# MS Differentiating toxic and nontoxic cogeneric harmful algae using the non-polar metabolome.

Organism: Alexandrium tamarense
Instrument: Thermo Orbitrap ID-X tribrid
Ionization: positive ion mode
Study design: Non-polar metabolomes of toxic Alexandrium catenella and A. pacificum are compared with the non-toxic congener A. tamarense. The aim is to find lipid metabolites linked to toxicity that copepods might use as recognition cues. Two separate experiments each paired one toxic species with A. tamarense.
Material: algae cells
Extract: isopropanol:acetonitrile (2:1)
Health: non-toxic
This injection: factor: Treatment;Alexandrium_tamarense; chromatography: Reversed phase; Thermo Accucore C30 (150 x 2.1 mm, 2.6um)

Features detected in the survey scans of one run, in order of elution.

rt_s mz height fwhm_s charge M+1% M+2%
136 770.542 1.2e6 3 1 36 -
136 381.420 1.1e6 3 - - -
136 554.176 1.0e6 3 1 31 -
136 998.524 1.0e6 8 1 66 -
136 466.410 7.2e5 3 - - -
136 846.552 7.0e5 3 1 61 -
136 421.352 6.6e5 3 - - -
136 914.576 5.5e5 8 1 84 -
136 641.144 5.0e5 5 1 59 -
136 669.454 4.9e5 3 2 85 -
136 781.453 4.9e5 4 1 72 -
136 691.467 4.8e5 3 2 51 -
136 718.489 4.8e5 6 - - -
136 782.484 4.8e5 4 - - -
136 933.577 3.8e5 7 - - -
136 848.631 1.2e6 3 1 45 -
136 892.555 8.6e5 4 1 54 -
136 746.521 7.4e5 3 - - -
137 682.489 3.3e6 4 1 48 12
137 804.605 2.9e6 3 1 30 -
137 636.447 2.8e6 3 1 45 -
137 377.326 2.2e6 3 1 26 -
137 786.552 1.9e6 3 1 48 -
137 765.458 1.3e6 5 1 33 -
137 732.505 1.1e6 4 1 41 -
137 422.384 8.6e5 3 - - -
137 696.505 8.3e5 3 - - -
137 854.555 5.8e5 3 - - -
137 647.441 5.0e5 4 2 71 -
137 954.586 4.6e5 12 - - -
137 760.578 2.7e6 3 1 46 14
137 803.513 1.7e6 2 - - -
137 783.552 1.6e6 3 1 65 37
137 832.536 1.4e6 3 1 48 -
137 808.468 8.2e5 2 - - -
137 684.468 7.2e5 6 1 41 -
137 786.537 6.8e5 2 - - -
137 616.442 6.3e5 4 - - -
137 625.428 5.4e5 4 2 72 -
137 765.534 5.4e5 6 - - -
137 399.308 5.2e5 4 - - -
137 618.421 4.7e5 4 - - -
137 289.216 4.5e5 2 - - -
137 495.295 4.4e5 3 - - -
137 568.442 4.3e5 3 - - -
137 370.332 4.1e5 3 - - -
137 895.597 4.1e5 13 - - -
137 672.468 3.7e5 6 - - -
138 333.300 2.5e6 3 1 16 -
138 350.327 1.8e6 3 1 19 -
138 634.408 1.8e6 4 1 31 35
138 487.795 1.6e6 3 2 58 -
138 488.794 1.5e6 3 2 54 -
138 710.484 1.2e6 4 1 42 -
138 378.358 8.4e5 3 - - -
138 917.597 7.8e5 4 - - -
138 932.573 7.7e5 7 - - -
138 605.420 7.4e5 4 1 48 -
138 603.415 6.9e5 4 2 92 -
138 603.405 5.8e5 7 - - -
138 884.530 4.3e5 4 - - -
139 495.802 3.3e6 3 2 64 -
139 1008.589 3.2e6 6 1 55 22
139 900.561 1.9e6 8 - - -
139 990.579 1.7e6 4 1 53 -
139 602.426 1.1e6 4 1 41 -
139 846.536 8.1e5 5 - - -
139 916.594 7.8e5 4 - - -
139 581.401 6.8e5 4 2 87 -
139 784.500 6.2e5 3 - - -
139 355.282 4.1e5 2 - - -
139 531.274 4.0e5 4 - - -
139 995.534 4.0e5 3 - - -
139 494.803 3.2e6 3 2 65 -
139 992.594 2.0e6 6 1 61 21
139 823.461 1.7e6 6 1 48 -
139 767.473 1.5e6 5 1 52 -
139 784.469 1.3e6 3 1 50 22
139 540.387 1.3e6 3 - - -
139 790.547 1.3e6 4 1 55 -
139 714.390 1.1e6 3 1 36 -
139 940.570 9.5e5 4 1 59 36
139 783.468 8.1e5 4 - - -
139 677.481 7.4e5 3 - - -
139 559.389 6.9e5 3 2 58 -
139 830.542 5.7e5 5 1 70 -
139 834.552 5.2e5 6 1 72 -
139 742.421 5.2e5 3 - - -
139 686.440 4.0e5 2 - - -
139 842.537 3.8e5 6 - - -
140 807.466 3.7e6 5 1 46 14
140 882.525 3.3e6 6 1 51 -
140 838.547 1.9e6 3 1 54 57
140 834.573 1.5e6 11 - - -
140 427.303 1.4e6 3 1 29 -
140 816.562 9.6e5 8 1 50 -
140 633.455 8.4e5 4 - - -
140 537.375 7.9e5 3 2 39 -
140 422.348 7.5e5 3 - - -
140 942.630 7.2e5 9 1 75 38
